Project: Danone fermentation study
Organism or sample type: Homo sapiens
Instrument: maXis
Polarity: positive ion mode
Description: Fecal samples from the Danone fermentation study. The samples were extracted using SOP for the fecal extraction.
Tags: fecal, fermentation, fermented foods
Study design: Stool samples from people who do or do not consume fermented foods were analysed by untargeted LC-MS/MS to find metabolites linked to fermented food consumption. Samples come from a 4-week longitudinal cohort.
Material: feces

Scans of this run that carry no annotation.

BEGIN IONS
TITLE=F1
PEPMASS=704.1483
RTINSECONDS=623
704.151 15
702.531 9
701.534 13
366.133 15
365.135 100
365.083 8
337.108 7
197.123 7
117.092 12
87.044 10
END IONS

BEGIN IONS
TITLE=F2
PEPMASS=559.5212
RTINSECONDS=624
559.520 100
557.387 3
516.323 3
326.878 2
306.887 2
255.244 2
190.908 2
158.963 2
145.086 3
87.046 5
END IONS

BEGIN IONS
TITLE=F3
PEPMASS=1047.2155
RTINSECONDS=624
1047.206 100
1045.229 28
1044.732 22
1044.219 10
1024.188 7
1023.702 7
875.936 7
436.983 7
200.120 8
87.044 11
END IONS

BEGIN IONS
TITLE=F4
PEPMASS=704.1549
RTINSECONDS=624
704.156 11
702.490 13
701.538 9
701.421 7
417.256 8
366.140 26
365.137 100
365.086 8
117.090 9
87.044 24
END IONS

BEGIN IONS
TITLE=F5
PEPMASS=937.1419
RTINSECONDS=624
937.152 100
934.666 30
934.165 29
933.729 9
583.395 6
283.263 28
226.951 8
206.143 8
157.124 7
81.072 9
END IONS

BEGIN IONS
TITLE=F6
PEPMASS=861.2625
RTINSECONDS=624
861.266 100
859.663 12
859.628 14
859.280 19
858.669 33
857.672 50
579.404 7
496.840 6
429.287 6
101.069 7
END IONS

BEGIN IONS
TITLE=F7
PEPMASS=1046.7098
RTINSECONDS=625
1046.709 100
1044.724 33
1044.224 20
1024.992 5
1024.708 5
1024.161 6
1023.702 12
971.701 5
203.128 5
87.043 10
END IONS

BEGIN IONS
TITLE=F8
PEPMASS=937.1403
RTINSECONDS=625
937.143 100
935.170 21
934.665 29
934.176 25
934.116 11
933.645 17
913.627 15
273.191 9
226.952 10
99.081 10
END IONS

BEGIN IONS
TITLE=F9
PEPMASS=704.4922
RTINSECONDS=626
702.496 7
366.140 16
365.134 100
345.230 7
244.171 7
200.119 11
186.129 7
117.092 14
87.045 25
81.028 7
END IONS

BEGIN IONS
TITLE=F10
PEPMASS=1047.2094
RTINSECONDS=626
1047.207 100
1045.231 15
1044.735 11
1044.235 17
1024.698 7
1024.184 4
1023.714 4
203.130 5
87.043 7
81.030 5
END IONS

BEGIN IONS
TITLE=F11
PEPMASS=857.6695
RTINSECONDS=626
857.671 100
854.618 14
853.581 7
559.513 8
554.385 7
467.306 7
389.259 6
371.239 8
283.264 10
117.091 15
END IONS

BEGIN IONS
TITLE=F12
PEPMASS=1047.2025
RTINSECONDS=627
1047.203 100
1045.230 8
1044.724 18
1044.238 14
1043.769 3
1024.201 6
1023.704 6
475.282 3
200.122 5
87.043 8
END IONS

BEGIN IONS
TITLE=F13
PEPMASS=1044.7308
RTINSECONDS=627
1044.725 100
1042.244 22
1024.709 24
1024.200 29
1023.696 42
1000.683 16
964.860 17
337.096 18
117.092 19
87.042 46
END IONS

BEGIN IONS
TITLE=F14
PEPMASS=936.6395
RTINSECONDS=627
936.638 100
934.654 37
934.149 24
933.666 13
933.623 15
932.644 11
932.614 10
913.632 11
560.527 13
559.521 13
END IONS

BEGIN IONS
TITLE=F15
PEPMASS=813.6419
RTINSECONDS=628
813.639 100
812.059 6
811.644 9
811.595 11
811.535 5
810.804 5
810.695 8
809.698 5
701.504 5
423.253 5
END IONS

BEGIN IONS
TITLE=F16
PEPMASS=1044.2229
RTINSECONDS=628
1044.230 100
1042.260 23
1041.758 29
1024.712 34
1024.197 49
1023.706 26
995.684 18
203.129 18
88.045 20
87.043 67
END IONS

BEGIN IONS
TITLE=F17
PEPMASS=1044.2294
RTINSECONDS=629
1041.753 34
1025.212 21
1024.207 53
1023.706 40
995.636 16
959.430 18
337.109 18
99.080 20
87.043 100
81.074 15
END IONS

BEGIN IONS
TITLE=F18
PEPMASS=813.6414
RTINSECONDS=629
813.643 100
812.057 11
811.598 9
810.534 8
787.203 5
742.533 6
701.474 8
399.233 5
365.133 5
284.263 5
END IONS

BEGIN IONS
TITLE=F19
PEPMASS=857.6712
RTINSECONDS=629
857.669 100
855.915 5
853.585 8
795.551 5
626.405 4
559.519 12
525.346 5
364.249 5
283.265 4
273.694 4
END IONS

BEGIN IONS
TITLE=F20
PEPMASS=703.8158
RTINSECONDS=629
703.810 45
701.509 19
699.986 12
365.137 100
257.163 13
200.122 14
175.132 16
117.089 20
87.045 34
81.031 15
END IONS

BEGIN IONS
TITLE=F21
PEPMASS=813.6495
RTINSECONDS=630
813.642 100
812.066 10
811.612 10
809.679 6
743.535 4
742.549 5
727.469 4
701.513 13
501.251 5
87.046 6
END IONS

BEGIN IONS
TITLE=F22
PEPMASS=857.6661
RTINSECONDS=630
857.670 100
855.661 5
854.733 5
854.612 7
853.721 5
853.601 6
795.550 6
496.327 9
283.263 5
117.091 6
END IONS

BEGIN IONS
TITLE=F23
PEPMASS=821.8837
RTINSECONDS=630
821.888 100
820.241 23
819.932 18
819.620 23
806.209 18
685.431 24
226.950 16
203.126 16
117.090 15
87.042 22
END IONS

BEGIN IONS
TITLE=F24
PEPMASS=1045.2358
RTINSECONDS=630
1045.228 100
1042.776 27
1042.741 24
1024.696 34
1024.199 59
1023.700 65
1001.188 22
573.346 25
203.127 35
87.041 71
END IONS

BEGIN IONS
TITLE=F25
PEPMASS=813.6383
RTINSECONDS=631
813.645 100
811.614 9
811.531 7
809.695 5
791.548 5
705.821 5
701.514 6
283.257 5
101.071 5
87.042 5
END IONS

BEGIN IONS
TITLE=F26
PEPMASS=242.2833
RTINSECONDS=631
242.284 100
160.955 5
END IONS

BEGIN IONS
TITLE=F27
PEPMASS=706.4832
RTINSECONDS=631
706.484 100
704.812 7
704.490 11
704.146 13
703.818 11
366.138 6
365.137 45
186.122 6
117.090 5
87.043 4
END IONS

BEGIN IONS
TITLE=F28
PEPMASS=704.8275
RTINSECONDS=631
704.825 33
701.515 9
679.453 9
366.140 13
365.136 100
267.179 7
203.129 9
117.094 8
87.044 22
81.031 8
END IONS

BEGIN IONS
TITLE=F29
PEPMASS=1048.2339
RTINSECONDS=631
1048.225 90
1046.701 100
1046.225 7
1045.772 11
1045.234 7
1044.730 26
1044.223 12
1024.201 9
1023.699 6
87.044 15
END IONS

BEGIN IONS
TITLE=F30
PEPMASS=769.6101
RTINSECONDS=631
769.612 100
767.585 18
766.574 7
766.487 13
765.602 7
765.492 6
493.341 6
456.289 6
416.277 6
101.070 11
END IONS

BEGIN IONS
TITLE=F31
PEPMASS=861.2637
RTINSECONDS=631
861.258 100
859.682 25
859.619 30
859.274 17
858.672 30
858.594 12
857.664 81
612.409 9
583.891 9
559.514 11
END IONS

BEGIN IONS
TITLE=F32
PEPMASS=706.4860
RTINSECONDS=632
706.486 100
704.824 10
704.484 9
704.150 6
366.140 10
365.136 28
305.874 4
186.124 4
117.092 7
81.029 6
END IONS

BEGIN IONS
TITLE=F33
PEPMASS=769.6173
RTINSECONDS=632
769.613 100
768.035 8
767.616 8
766.622 8
766.570 7
765.604 5
744.164 5
283.266 5
158.967 6
87.046 6
END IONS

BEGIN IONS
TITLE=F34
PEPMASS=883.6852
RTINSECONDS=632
883.685 100
881.672 11
880.937 8
880.618 17
880.262 25
879.927 35
879.598 15
879.110 8
337.108 9
309.281 8
END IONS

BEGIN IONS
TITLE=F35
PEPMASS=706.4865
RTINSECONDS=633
706.485 100
704.821 7
704.491 14
704.151 5
703.820 7
366.143 10
365.136 43
244.169 3
175.136 5
117.092 4
END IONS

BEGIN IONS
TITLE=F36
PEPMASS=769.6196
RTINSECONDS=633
769.620 100
768.014 5
767.764 4
767.577 4
767.014 8
766.602 4
766.421 5
226.956 4
131.035 6
101.075 5
END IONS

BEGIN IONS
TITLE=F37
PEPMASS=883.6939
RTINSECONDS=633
883.685 100
881.673 17
880.961 20
880.771 13
880.592 25
880.265 36
879.928 25
879.734 14
879.594 33
861.594 12
END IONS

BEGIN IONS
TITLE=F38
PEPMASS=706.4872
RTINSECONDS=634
706.486 100
704.832 11
704.497 10
704.147 5
703.815 5
366.141 6
365.138 41
305.874 6
117.090 4
81.032 3
END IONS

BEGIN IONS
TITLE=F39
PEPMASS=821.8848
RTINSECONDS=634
821.888 100
820.231 56
819.904 35
819.596 11
818.633 11
818.587 17
806.535 12
785.528 9
685.435 10
417.245 9
END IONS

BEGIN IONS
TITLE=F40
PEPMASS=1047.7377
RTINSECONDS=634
1047.722 100
1045.762 8
1045.240 10
1044.733 19
1044.223 12
1024.702 3
1023.698 6
679.463 4
399.237 5
87.041 4
END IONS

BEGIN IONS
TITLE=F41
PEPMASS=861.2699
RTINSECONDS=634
861.265 100
859.687 12
859.599 13
859.283 13
858.677 31
858.600 7
857.668 29
583.398 7
525.357 6
438.285 5
END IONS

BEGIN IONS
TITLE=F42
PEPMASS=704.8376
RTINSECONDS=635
704.832 24
389.249 13
380.250 11
366.140 15
365.135 100
247.829 17
244.164 15
233.175 18
87.045 11
81.031 13
END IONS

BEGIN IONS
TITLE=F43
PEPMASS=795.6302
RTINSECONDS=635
795.633 100
793.642 9
793.495 94
793.028 11
792.519 10
792.041 19
791.535 6
769.537 12
749.072 6
747.506 13
END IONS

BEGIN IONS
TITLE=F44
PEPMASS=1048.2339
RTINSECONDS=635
1048.230 100
1046.709 67
1046.255 10
1045.745 13
1045.296 7
1045.225 24
1044.723 15
1044.231 7
1044.135 6
573.376 4
END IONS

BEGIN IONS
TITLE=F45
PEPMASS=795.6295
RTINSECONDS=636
795.635 100
793.633 11
793.492 63
792.558 6
792.037 16
791.667 5
747.482 8
485.290 7
423.300 5
309.272 6
END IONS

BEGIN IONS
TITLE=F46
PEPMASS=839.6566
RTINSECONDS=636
839.659 100
837.658 8
837.584 5
836.640 5
836.569 11
835.617 8
835.570 7
682.632 5
310.283 9
229.145 6
END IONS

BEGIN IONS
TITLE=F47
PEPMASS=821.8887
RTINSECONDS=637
821.886 100
820.232 38
819.897 41
819.578 10
818.589 18
818.250 8
786.019 8
203.127 7
200.126 8
87.044 12
END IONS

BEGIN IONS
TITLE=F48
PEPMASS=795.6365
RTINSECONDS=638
795.631 100
793.646 4
793.493 39
792.522 4
792.039 6
747.480 7
485.293 6
328.985 5
309.278 7
117.093 4
END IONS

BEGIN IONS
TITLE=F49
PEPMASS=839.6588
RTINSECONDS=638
839.656 100
837.621 7
837.585 7
837.003 7
836.637 10
836.583 7
682.638 6
309.280 7
178.159 4
117.090 5
END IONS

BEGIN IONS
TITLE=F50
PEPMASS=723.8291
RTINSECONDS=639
723.828 32
722.180 25
721.504 24
720.650 23
720.596 16
686.440 37
685.429 100
283.255 16
87.042 35
81.031 16
END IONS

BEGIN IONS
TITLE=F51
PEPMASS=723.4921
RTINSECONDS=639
723.494 89
721.503 41
709.474 24
686.438 42
685.438 100
389.256 26
284.266 23
283.258 35
87.044 89
81.031 43
END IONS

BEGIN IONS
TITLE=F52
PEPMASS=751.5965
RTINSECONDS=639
751.602 100
749.996 10
749.586 19
749.467 14
749.171 14
748.836 17
748.575 9
748.494 16
747.465 9
725.147 11
END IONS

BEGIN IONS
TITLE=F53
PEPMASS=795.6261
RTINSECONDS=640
795.629 100
793.613 5
793.491 49
792.253 5
791.527 9
747.487 10
513.364 5
447.288 5
337.106 9
233.174 4
END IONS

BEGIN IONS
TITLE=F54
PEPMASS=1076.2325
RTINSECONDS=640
1076.228 100
1074.288 17
1073.730 38
1073.239 16
1053.241 5
1052.697 9
1047.723 5
499.188 4
213.120 5
157.122 4
END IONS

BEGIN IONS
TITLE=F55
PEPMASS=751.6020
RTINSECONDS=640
751.613 100
749.603 18
748.830 20
748.648 9
748.518 17
747.471 12
725.493 13
724.822 9
701.476 8
87.043 13
END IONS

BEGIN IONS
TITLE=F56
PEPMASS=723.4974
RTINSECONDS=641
723.499 100
721.842 24
721.570 17
721.521 36
686.448 34
685.435 94
258.159 22
200.122 31
117.090 22
87.043 69
END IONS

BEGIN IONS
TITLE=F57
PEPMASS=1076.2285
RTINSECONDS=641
1076.230 100
1074.249 9
1073.757 19
1073.241 16
1053.724 7
1053.201 9
1052.727 8
797.356 5
226.951 6
87.045 22
END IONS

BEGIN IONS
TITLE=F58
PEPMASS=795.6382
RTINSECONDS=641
795.635 100
793.492 48
792.543 7
792.048 5
747.492 11
513.351 3
459.052 4
310.280 3
309.277 10
117.092 4
END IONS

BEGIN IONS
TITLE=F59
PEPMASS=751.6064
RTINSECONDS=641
751.609 100
749.605 16
749.556 11
749.003 9
748.846 11
748.503 17
747.522 9
747.481 14
725.809 9
465.330 8
END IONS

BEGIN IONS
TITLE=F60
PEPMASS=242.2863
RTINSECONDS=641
242.284 100
224.907 4
187.035 4
184.971 5
142.954 4
133.972 7
90.976 12
END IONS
